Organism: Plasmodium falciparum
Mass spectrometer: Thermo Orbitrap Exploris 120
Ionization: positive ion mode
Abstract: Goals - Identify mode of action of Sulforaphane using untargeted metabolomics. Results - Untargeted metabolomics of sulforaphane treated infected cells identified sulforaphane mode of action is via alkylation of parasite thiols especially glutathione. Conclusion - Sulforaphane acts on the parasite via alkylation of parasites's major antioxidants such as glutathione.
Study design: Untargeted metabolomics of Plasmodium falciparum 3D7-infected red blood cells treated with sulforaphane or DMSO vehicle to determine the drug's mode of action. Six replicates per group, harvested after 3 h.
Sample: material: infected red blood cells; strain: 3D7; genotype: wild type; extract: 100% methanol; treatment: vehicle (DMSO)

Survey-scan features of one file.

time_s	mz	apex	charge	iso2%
378	130.159	7.1e6	-	-
380	759.573	3.1e6	-	-
386	170.081	2.5e7	1	-
386	130.159	6.7e6	1	-
391	269.161	2.9e6	1	-
400	247.144	4.9e7	1	1
400	188.071	6.7e6	1	-
417	90.091	2.6e6	-	-
420	171.113	2.9e6	-	-
425	302.150	8.9e6	-	-
426	343.161	3.6e6	1	-
427	215.139	9.8e6	1	-
433	414.235	1.1e7	1	-
436	213.098	5.1e6	-	-
437	171.113	3.4e6	-	-
438	218.139	9.6e6	1	-
439	373.233	3.1e7	-	-
439	90.091	2.5e6	-	-
443	374.237	6.2e6	-	-
447	241.155	9.9e6	1	-
449	343.198	1.1e7	1	-
449	229.155	7.1e6	-	-
449	162.149	2.8e6	1	-
449	90.091	2.6e6	-	-
453	581.297	3.5e6	1	-
453	349.265	2.9e6	-	-
455	239.097	2.4e6	-	-
456	225.098	4.5e6	1	-
457	212.095	6.4e7	-	-
459	90.091	2.4e6	-	-
464	655.297	8.7e6	1	5
465	417.198	2.9e7	1	2
465	75.502	3.5e6	-	-
470	166.086	2.2e7	1	-
470	404.185	1.8e7	1	4
470	120.081	3.8e6	1	-
471	224.128	5.0e6	1	-
471	276.101	2.7e6	1	-
472	137.046	4.9e6	-	-
472	262.165	3.7e6	1	-
473	120.081	3.3e6	-	-
475	137.046	2.6e7	-	-
476	441.254	4.3e6	1	-
476	75.502	3.5e6	-	-
478	137.046	5.1e7	-	-
479	678.349	3.7e6	1	-
480	440.251	2.1e7	-	-
480	75.502	3.3e6	-	-
481	137.046	7.2e7	1	-
481	375.145	3.1e6	-	-
482	204.123	4.1e6	-	-
482	737.286	3.2e6	-	-
488	132.102	5.6e6	-	-
488	202.078	4.9e6	-	-
490	86.096	2.9e6	-	-
490	239.095	4.4e6	-	-
491	239.097	1.6e7	-	-
491	954.903	3.5e6	2	-
493	86.096	6.0e6	-	-
494	204.123	5.5e7	1	-
494	240.106	7.7e6	-	-
494	239.116	5.1e6	-	-
494	239.123	2.8e6	-	-
497	239.106	2.1e9	1	4
497	477.205	5.8e8	1	8
497	715.304	8.5e7	1	14
497	370.201	3.2e7	1	5
497	86.096	7.7e6	-	-
497	834.353	6.6e6	2	-
497	79.479	4.0e6	-	-
498	953.904	6.1e6	2	-
498	846.398	2.8e6	1	-
499	953.403	2.2e7	-	-
499	240.103	7.4e6	-	-
499	718.302	3.2e6	-	-
499	477.187	2.8e6	-	-
500	132.102	3.1e7	-	-
500	242.105	7.6e6	-	-
500	479.210	1.1e7	-	-
500	202.078	7.7e6	1	-
500	477.223	3.2e6	-	-
501	239.112	1.2e7	-	-
506	239.118	4.7e6	-	-
509	261.145	3.0e6	1	-
510	118.086	2.6e7	-	-
510	284.164	4.3e6	1	-
510	235.075	2.5e6	-	-
510	450.194	2.2e7	1	9
510	75.502	3.4e6	-	-
513	132.102	3.5e7	-	-
514	86.096	1.2e7	-	-
514	622.287	2.9e6	1	-
516	212.095	9.1e7	-	-
516	118.086	7.9e7	1	-
517	86.096	1.8e7	-	-
517	187.108	6.7e6	-	-
518	384.188	1.8e7	1	2
519	132.102	7.2e7	1	-
519	318.166	3.3e6	1	-
520	761.589	5.3e6	-	-
522	227.114	2.9e6	1	-
526	132.102	4.1e7	-	-
526	86.096	1.2e7	-	-
526	171.113	3.2e6	-	-
530	75.502	3.1e6	-	-
531	90.091	3.0e6	-	-
532	150.058	1.6e7	1	5
535	188.128	6.1e6	1	-
535	75.502	3.2e6	-	-
537	187.108	1.2e8	1	1
537	150.058	1.5e7	-	-
537	138.055	2.5e6	-	-
540	398.196	4.3e6	-	-
541	188.071	4.9e6	-	-
543	188.111	7.9e6	-	-
545	75.502	3.0e6	-	-
547	217.118	8.1e7	1	1
547	205.097	7.4e6	1	-
547	188.071	7.0e6	1	-
547	428.206	6.0e6	-	-
552	198.124	5.4e6	1	-
552	104.071	2.7e6	-	-
553	75.502	3.0e6	-	-
555	118.123	2.6e6	-	-
556	227.114	4.4e6	1	-
557	90.091	3.3e6	-	-
557	104.071	3.3e6	-	-
559	213.098	2.1e7	-	-
562	130.086	2.4e7	-	-
564	213.098	2.3e7	1	-
567	72.081	2.4e6	-	-
569	118.123	3.1e6	-	-
570	130.086	4.5e7	1	-
570	118.086	2.3e7	-	-
570	203.139	9.2e6	1	-
570	341.174	4.4e6	1	5
570	253.130	3.0e6	1	-
570	171.113	2.9e6	-	-
574	118.086	5.4e7	-	-
574	241.155	4.6e6	1	-
575	72.081	1.5e7	-	-
575	616.177	4.5e6	1	10
577	172.133	7.6e6	1	-
577	118.123	3.8e6	-	-
577	119.090	3.5e6	1	-
577	733.256	2.5e6	1	12
581	116.071	5.3e7	-	-
582	344.091	3.5e6	1	-
584	262.129	1.2e7	1	-
586	229.155	3.3e6	1	-
587	118.086	9.8e6	-	-
587	327.159	6.5e6	1	5
587	75.502	3.3e6	-	-
588	70.065	8.6e6	1	-
588	118.123	4.3e6	-	-
588	731.240	3.5e6	1	9
590	116.071	2.1e8	1	-
591	255.101	7.4e6	1	5
593	117.074	8.2e6	-	-
593	118.123	4.7e6	-	-
593	118.086	4.2e6	-	-
593	90.091	2.8e6	-	-
595	118.123	6.0e6	-	-
595	224.128	3.7e6	-	-
596	160.133	1.0e7	1	-
599	162.112	3.1e7	1	-
599	146.118	1.5e7	1	-
600	341.263	9.5e6	-	-
600	701.494	5.0e6	1	-
600	118.086	3.4e6	-	-
601	327.130	1.3e7	1	-
601	385.129	1.1e7	1	4
601	596.217	5.8e6	1	7
602	234.077	3.4e6	-	-
608	182.081	2.0e7	1	-
608	75.502	3.0e6	-	-
609	104.071	2.7e6	-	-
610	90.091	3.9e6	-	-
611	246.181	7.2e6	1	-
611	118.123	6.0e6	-	-
611	118.086	3.4e6	-	-
613	461.272	9.0e6	1	-
614	166.053	2.9e6	-	-
614	104.071	2.8e6	-	-
616	441.202	6.2e6	1	4
616	230.114	3.1e7	1	1
616	118.123	5.2e6	-	-
618	258.110	9.7e6	1	-
618	73.791	3.4e6	-	-
618	75.502	3.2e6	-	-
618	184.073	2.9e6	-	-
619	559.158	1.0e7	1	4
620	348.070	2.2e7	1	2
623	542.069	3.5e6	1	-
624	212.095	1.6e8	-	-
624	664.117	9.7e7	1	5
624	332.562	2.3e7	2	-
624	239.139	7.4e6	1	-
624	214.091	6.7e6	1	-
624	73.791	4.6e6	-	-
